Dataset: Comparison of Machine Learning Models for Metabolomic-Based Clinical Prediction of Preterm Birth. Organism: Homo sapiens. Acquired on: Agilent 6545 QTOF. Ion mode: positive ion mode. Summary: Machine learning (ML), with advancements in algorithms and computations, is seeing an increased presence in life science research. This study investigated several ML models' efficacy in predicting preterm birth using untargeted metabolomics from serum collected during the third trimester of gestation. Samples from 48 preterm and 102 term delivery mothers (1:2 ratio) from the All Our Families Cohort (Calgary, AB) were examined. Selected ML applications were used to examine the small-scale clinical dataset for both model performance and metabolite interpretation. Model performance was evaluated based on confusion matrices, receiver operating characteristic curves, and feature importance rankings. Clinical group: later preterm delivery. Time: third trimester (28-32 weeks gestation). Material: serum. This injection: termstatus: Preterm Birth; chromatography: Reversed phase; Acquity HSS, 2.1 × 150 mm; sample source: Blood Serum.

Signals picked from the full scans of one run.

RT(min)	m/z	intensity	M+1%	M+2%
0.91	258.817	1.3e3	-	-
0.91	316.775	7.7e2	-	-
0.91	106.086	6.6e2	-	-
0.91	151.144	5.8e2	-	-
0.91	138.906	5.4e2	-	-
0.92	154.059	2.7e3	-	-
0.92	254.823	2.4e3	-	-
0.92	196.865	1.9e3	-	-
0.92	82.944	1.2e3	-	-
0.92	96.922	1.0e3	-	-
0.92	312.781	8.7e2	-	-
0.92	256.820	3.1e3	-	-
0.92	198.862	1.7e3	-	-
0.92	432.692	1.0e3	-	-
0.93	182.058	1.9e3	-	-
0.93	314.778	1.3e3	-	-
0.93	230.953	7.9e2	-	-
0.93	378.924	7.9e2	-	-
0.93	453.966	5.1e2	-	-
0.93	261.011	1.2e3	-	-
0.93	200.858	6.3e2	-	-
0.93	247.202	5.5e2	-	-
0.94	219.170	3.3e3	-	-
0.94	257.160	9.6e2	-	-
0.94	320.965	7.1e2	-	-
0.94	172.995	6.1e2	-	-
0.94	275.171	9.8e2	-	-
0.95	134.118	2.2e3	-	-
0.95	332.167	1.5e3	-	-
0.95	365.300	1.2e3	-	-
0.95	100.112	9.3e2	-	-
0.95	208.154	8.2e2	-	-
0.95	494.841	5.8e2	-	-
0.95	301.247	5.6e2	-	-
0.96	102.091	3.7e3	-	-
0.96	340.046	1.5e3	-	-
0.96	143.117	1.3e3	-	-
0.96	218.174	1.2e3	-	-
0.96	215.175	1.2e3	-	-
0.96	215.141	1.1e3	-	-
0.96	318.968	1.1e3	-	-
0.96	176.128	8.5e2	-	-
0.96	376.927	7.8e2	-	-
0.96	345.273	7.6e2	-	-
0.96	172.133	5.1e2	-	-
0.96	180.100	2.5e3	-	-
0.96	123.092	9.1e2	-	-
0.96	246.206	7.4e2	-	-
0.96	116.107	7.2e2	-	-
0.96	234.169	7.2e2	-	-
0.97	395.302	9.6e2	-	-
0.97	270.957	8.4e2	-	-
0.97	154.084	6.3e2	-	-
0.97	328.222	6.3e2	-	-
0.97	302.130	3.2e3	-	-
0.97	191.041	1.2e3	-	-
0.97	396.007	9.6e2	-	-
0.97	331.142	7.4e2	-	-
0.97	204.159	7.1e2	-	-
0.97	123.117	6.6e2	-	-
0.97	216.159	6.2e2	-	-
0.97	198.112	6.2e2	-	-
0.97	398.005	6.1e2	-	-
0.97	455.963	5.5e2	-	-
0.98	169.058	1.3e3	-	-
0.98	249.155	5.6e2	-	-
0.98	213.123	3.0e3	-	-
0.98	241.154	2.1e3	-	-
0.98	102.127	2.1e3	-	-
0.98	217.154	1.3e3	-	-
0.98	228.127	8.1e2	-	-
0.98	320.156	6.9e2	-	-
0.99	152.069	9.6e2	-	-
0.99	237.051	7.0e2	-	-
0.99	231.144	5.7e2	-	-
0.99	299.147	5.6e2	-	-
0.99	147.076	2.2e3	-	-
0.99	186.112	1.9e3	-	-
0.99	120.065	1.1e3	-	-
0.99	186.149	9.2e2	-	-
1.00	291.104	1.1e3	-	-
1.00	156.138	1.0e3	-	-
1.00	90.055	9.2e2	-	-
1.00	389.178	6.2e2	-	-
1.00	168.064	6.1e2	-	-
1.00	187.108	5.7e2	-	-
1.00	148.060	5.2e2	-	-
1.01	214.072	3.7e3	-	-
1.01	219.083	6.8e2	-	-
1.01	208.094	6.5e2	-	-
1.01	174.014	5.7e2	-	-
1.01	198.074	1.9e3	-	-
1.01	261.093	9.8e2	-	-
1.01	172.040	8.4e2	-	-
1.01	224.089	5.9e2	-	-
1.01	152.030	5.3e2	-	-
1.02	169.035	2.9e3	12	-
1.02	160.097	1.2e3	-	-
1.02	269.185	7.0e2	-	-
1.02	291.067	6.1e2	-	-
1.02	208.069	2.7e3	-	-
1.02	182.081	2.5e3	11	-
1.02	263.109	1.9e3	19	-
1.02	188.128	1.8e3	-	-
1.02	205.067	9.1e2	-	-
1.02	202.109	7.9e2	-	-
1.02	128.070	7.7e2	-	-
1.02	209.090	5.8e2	-	-
1.03	260.113	1.2e3	-	-
1.03	229.119	1.1e3	-	-
1.03	262.128	9.1e2	-	-
1.03	129.066	8.1e2	-	-
1.03	176.102	7.7e2	-	-
1.03	157.097	5.7e2	-	-
1.03	247.078	5.7e2	-	-
1.03	172.096	5.1e2	-	-
1.03	231.083	1.8e3	-	-
1.03	216.098	1.3e3	-	-
1.03	289.089	7.3e2	-	-
1.03	190.107	7.1e2	-	-
1.03	140.032	6.8e2	-	-
1.03	217.119	5.6e2	-	-
1.04	205.048	2.0e3	-	-
1.04	240.084	8.4e2	-	-
1.04	184.058	6.0e2	-	-
1.04	246.103	5.9e2	-	-
1.04	150.058	2.5e3	-	-
1.04	148.097	2.2e3	-	-
1.04	212.089	1.1e3	-	-
1.04	158.043	9.5e2	-	-
1.04	126.055	6.4e2	-	-
1.04	136.075	6.0e2	-	-
1.04	159.028	5.7e2	-	-
1.04	234.066	5.7e2	-	-
1.05	127.047	2.8e3	-	-
1.05	170.080	1.3e3	-	-
1.05	70.065	9.1e2	-	-
1.05	213.036	7.8e2	-	-
1.05	220.117	7.1e2	-	-
1.05	158.092	5.2e2	-	-
1.05	203.088	5.9e2	-	-
1.07	228.084	9.0e2	-	-
1.07	146.081	7.8e2	-	-
1.07	175.047	8.7e2	-	-
1.08	86.096	2.7e3	12	-
1.08	294.154	6.5e2	-	-
1.08	192.086	5.7e2	-	-
1.10	100.075	5.3e2	-	-
1.11	198.019	8.7e2	-	-
1.12	134.026	6.8e2	-	-
1.12	154.047	2.1e3	-	-
1.13	93.054	5.5e2	-	-
1.13	98.984	1.2e3	-	-
1.15	261.022	2.1e3	-	-
1.15	156.036	1.8e3	-	-
1.15	90.091	9.0e2	-	-
1.15	229.067	3.2e3	-	-
1.15	223.048	1.3e3	-	-
1.15	224.936	5.5e2	-	-
1.16	182.951	1.3e3	-	-
1.17	164.920	8.2e2	-	-
1.17	153.065	7.1e2	-	-
1.17	172.956	5.9e2	-	-
1.17	142.939	5.2e2	-	-
1.17	131.929	1.4e3	-	-
1.17	202.060	9.8e2	-	-
1.18	147.031	5.5e2	-	-
1.18	209.059	2.5e3	-	-
1.18	188.000	1.5e3	-	-
1.19	81.010	1.4e3	-	-
1.20	114.025	1.4e3	-	-
1.20	85.498	7.6e2	-	-
1.20	321.015	9.9e2	-	-
1.21	94.017	7.5e2	-	-
1.21	194.556	6.8e2	-	-
1.22	103.023	3.2e3	-	-
1.22	158.045	3.1e3	-	-
1.22	113.030	1.4e3	-	-
1.23	238.013	2.5e3	22	-
1.23	72.937	1.4e3	-	-
1.23	120.014	1.2e3	-	-
1.23	191.971	5.6e2	-	-
1.23	213.110	5.2e2	-	-
1.23	66.004	1.9e3	-	-
1.23	136.048	1.7e3	-	-
1.23	94.504	1.7e3	-	-
1.23	104.039	1.6e3	-	-
1.23	86.517	1.6e3	-	-
1.23	193.997	1.4e3	-	-
1.23	286.043	1.3e3	-	-
1.23	139.979	5.9e2	-	-
1.24	205.046	5.6e2	-	-
1.25	149.046	2.4e3	-	-
1.25	214.068	1.6e3	-	-
1.25	208.068	1.1e3	-	-
1.25	170.081	6.3e2	-	-
1.25	167.091	1.5e3	-	-
1.25	196.042	1.4e3	-	-
1.25	391.075	1.2e3	-	-
1.25	176.549	8.9e2	-	-
1.25	214.141	7.9e2	-	-
1.25	230.063	5.6e2	-	-
1.25	303.029	5.6e2	-	-
1.25	251.043	5.5e2	-	-
1.26	284.169	3.7e3	-	-
1.26	199.114	3.2e3	-	-
1.26	204.063	3.0e3	-	-
1.26	152.031	1.9e3	-	-
1.26	218.105	1.9e3	-	-
1.26	299.029	1.7e3	-	-
1.26	205.067	1.3e3	-	-
1.26	328.221	1.3e3	-	-
1.26	204.159	1.2e3	-	-
1.26	174.991	1.1e3	-	-
1.26	152.069	1.0e3	-	-
1.26	267.058	9.8e2	-	-
1.26	287.650	9.5e2	-	-
1.26	187.108	9.0e2	-	-
1.26	172.096	7.7e2	-	-
1.26	161.597	5.4e2	-	-
1.26	102.091	3.8e3	-	-
1.26	216.097	3.6e3	-	-
1.26	395.302	3.2e3	20	30
1.26	215.175	3.1e3	-	-
1.26	104.053	3.0e3	-	-
1.26	184.096	2.3e3	-	-
1.26	190.107	2.2e3	-	-
1.26	148.097	2.1e3	-	-
1.26	176.091	2.1e3	-	-
1.26	218.174	2.0e3	-	-
1.26	153.065	1.9e3	-	-
1.26	348.163	1.7e3	-	-
1.26	302.120	1.6e3	-	-
1.26	244.127	1.5e3	-	-
1.26	143.032	1.5e3	-	-
1.26	293.242	1.5e3	-	-
1.26	138.091	1.4e3	-	-
1.26	266.158	1.4e3	-	-
1.26	191.018	1.3e3	-	-
1.26	200.164	1.3e3	-	-
1.26	124.086	1.3e3	-	-
1.26	293.169	1.2e3	-	-
1.26	172.040	1.2e3	-	-
1.26	219.096	1.1e3	-	-
1.26	247.078	1.1e3	-	-
1.26	312.109	1.1e3	-	-
1.26	128.070	1.0e3	-	-
1.26	318.078	9.6e2	-	-
1.26	322.185	9.3e2	-	-
1.26	149.080	9.1e2	-	-
1.26	200.126	8.3e2	-	-
1.26	111.020	7.7e2	-	-
1.26	357.164	7.6e2	-	-
1.26	227.138	7.0e2	-	-
1.26	254.123	6.9e2	-	-
1.26	226.045	6.8e2	-	-
1.26	126.066	6.5e2	-	-
1.26	170.117	6.2e2	-	-
1.26	234.169	6.1e2	-	-
1.26	337.061	5.9e2	-	-
1.26	386.200	5.5e2	-	-
1.26	162.076	5.4e2	-	-
1.26	246.097	5.4e2	-	-
1.26	203.104	5.3e2	-	-
1.26	359.044	5.3e2	-	-
1.27	159.028	3.0e3	-	-
1.27	311.195	2.5e3	18	-
1.27	236.998	2.2e3	-	-
1.27	153.040	2.0e3	-	-
1.27	344.132	2.0e3	21	-
1.27	125.071	1.9e3	-	-
1.27	318.117	1.6e3	-	-
1.27	100.075	1.5e3	-	-
1.27	146.081	1.4e3	-	-
1.27	110.059	1.1e3	-	-
1.27	351.275	1.1e3	-	-
1.27	172.132	1.1e3	-	-
1.27	156.101	1.0e3	-	-
1.27	200.102	9.9e2	-	-
1.27	172.169	9.7e2	-	-
1.27	230.113	9.0e2	-	-
1.27	146.117	8.8e2	-	-
1.27	204.131	8.6e2	-	-
1.27	216.122	8.6e2	-	-
1.27	299.195	7.9e2	-	-
1.27	134.117	7.5e2	-	-
1.27	226.107	7.5e2	-	-
1.27	260.043	7.4e2	-	-
1.27	315.001	7.2e2	-	-
1.27	214.107	7.2e2	-	-
1.27	326.121	7.0e2	-	-
1.27	185.164	6.8e2	-	-
1.27	365.299	6.6e2	-	-
1.27	116.106	6.5e2	-	-
1.27	103.054	6.0e2	-	-
1.27	326.242	5.6e2	-	-
1.27	56.049	5.2e2	-	-
1.28	174.115	3.8e3	-	-
1.28	439.328	1.3e3	-	-
1.28	203.138	1.1e3	-	-
1.28	260.112	1.1e3	-	-
1.28	84.044	1.0e3	-	-
1.28	190.052	9.7e2	-	-
1.28	232.117	8.4e2	-	-
1.28	405.024	7.7e2	-	-
1.28	201.123	7.0e2	-	-
1.28	234.097	6.9e2	-	-
1.28	259.127	6.7e2	-	-
1.28	221.094	6.6e2	-	-
1.28	196.095	6.6e2	-	-
1.28	110.070	5.6e2	-	-
1.28	180.101	2.1e3	15	-
1.28	337.145	1.3e3	-	-
1.28	233.099	1.3e3	-	-
1.28	160.106	1.2e3	-	-
1.28	316.136	1.0e3	-	-
1.28	198.148	9.1e2	-	-
1.28	323.027	9.0e2	-	-
1.28	219.017	6.1e2	-	-
1.28	226.068	5.4e2	-	-
1.28	210.111	5.4e2	-	-
1.28	260.158	5.1e2	-	-
1.29	276.143	3.8e3	12	-
1.29	198.112	2.7e3	-	-
1.29	162.017	1.1e3	-	-
1.29	230.157	1.1e3	-	-
1.29	184.057	1.0e3	-	-
1.29	331.142	7.3e2	-	-
1.29	117.054	5.4e2	-	-
1.29	199.076	5.1e2	-	-
1.29	140.040	1.7e3	-	-
1.29	241.154	1.6e3	-	-
1.29	217.067	1.6e3	-	-
1.29	243.083	6.9e2	-	-
1.29	305.119	6.0e2	-	-
1.30	89.070	1.0e3	-	-
1.30	139.075	8.7e2	-	-
1.30	209.089	6.5e2	-	-
1.30	130.526	6.3e2	-	-
1.30	170.012	5.4e2	-	-
1.30	276.216	3.5e3	15	-
1.30	261.093	1.7e3	-	-
1.30	188.060	7.9e2	-	-
1.30	198.019	7.7e2	-	-
1.30	415.074	5.3e2	-	-
1.31	313.079	1.6e3	-	-
1.31	175.047	8.1e2	-	-
1.31	338.999	6.0e2	-	-
1.31	221.032	3.2e3	-	-
1.31	244.993	1.8e3	-	-
1.31	269.185	8.2e2	-	-
1.31	357.006	5.3e2	-	-
1.33	159.063	1.7e3	-	-
1.33	337.041	1.5e3	-	-
1.35	291.050	8.4e2	-	-
1.35	280.174	5.2e2	-	-
1.36	201.073	8.6e2	-	-
1.38	115.075	7.1e2	-	-
1.38	200.089	6.9e2	-	-
1.38	114.025	6.7e2	-	-
1.38	176.065	1.6e3	-	-
1.38	354.142	8.1e2	-	-
1.38	216.051	5.1e2	-	-
1.39	216.029	1.1e3	-	-
1.39	262.095	8.5e2	-	-
1.39	69.070	5.9e2	-	-
1.40	154.084	2.0e3	-	-
1.40	134.107	2.5e3	-	-
1.41	259.025	1.1e3	-	-
1.42	174.019	8.9e2	-	-
1.43	217.104	1.7e3	-	-
1.44	136.048	7.1e2	-	-
1.45	269.053	3.0e3	10	-
1.46	158.963	3.4e3	-	-
1.46	85.498	6.5e2	-	-
1.46	328.054	6.1e2	-	-
1.47	117.054	2.9e3	-	-
1.47	219.017	1.4e3	-	-
1.47	311.064	1.2e3	-	-
1.47	133.535	7.8e2	-	-
1.47	61.007	5.1e2	-	-
1.47	163.017	5.1e2	-	-
1.47	94.504	1.2e3	-	-
1.48	188.000	1.5e3	-	-
1.48	146.118	6.7e2	-	-
1.49	199.058	2.2e3	-	-
1.49	185.078	6.1e2	-	-
1.49	240.084	3.1e3	10	-
1.49	211.068	1.3e3	-	-
1.49	162.998	6.1e2	-	-
1.49	239.020	5.3e2	-	-
1.50	249.027	1.1e3	-	-
1.50	228.083	1.7e3	-	-
1.51	213.123	2.6e3	-	-
1.51	215.089	1.6e3	-	-
1.51	224.127	7.2e2	-	-
1.51	272.055	3.2e3	14	-
1.51	176.029	7.9e2	-	-
1.52	186.149	6.7e2	-	-
1.52	327.190	9.8e2	-	-
